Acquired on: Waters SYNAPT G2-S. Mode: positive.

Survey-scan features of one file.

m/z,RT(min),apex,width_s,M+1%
458.470,1.56,4.8e4,96,41
368.424,1.56,4.8e4,84,-
182.191,1.56,2.6e4,31,-
1172.335,1.56,1.5e4,22,-
551.629,1.56,1.5e4,75,23
326.377,1.56,1.2e4,81,29
538.161,1.56,1.1e4,32,39
340.393,1.56,9.2e3,82,29
130.159,1.56,9.2e3,29,-
355.069,1.56,8.6e3,33,-
268.263,1.56,8.4e3,27,-
150.076,1.56,8.3e3,17,-
806.235,1.57,4.8e5,23,46
320.073,1.57,5.3e4,20,-
486.501,1.57,3.1e4,98,-
536.163,1.57,3.0e4,32,-
304.099,1.57,2.0e4,21,-
240.232,1.57,1.7e4,24,19
694.630,1.57,1.0e4,50,-
822.327,1.57,8.6e3,16,58
421.130,1.57,8.2e3,18,-
688.196,1.57,7.9e3,38,41
284.331,1.57,7.1e3,70,-
321.058,1.59,6.4e5,28,11
279.103,1.59,9.4e4,16,10
295.078,1.59,8.1e4,23,11
428.372,1.59,2.3e4,40,-
362.368,1.59,2.2e4,84,-
246.108,1.59,1.8e4,19,-
668.615,1.59,1.5e4,45,43
284.064,1.59,1.4e4,24,-
666.600,1.59,1.2e4,43,54
365.083,1.59,9.0e3,29,-
214.253,1.59,7.8e3,31,-
305.084,1.61,4.8e5,19,11
230.248,1.61,4.4e4,80,-
550.626,1.61,3.5e4,84,-
282.118,1.61,1.4e4,17,14
369.427,1.61,1.3e4,75,-
353.120,1.63,4.3e4,20,15
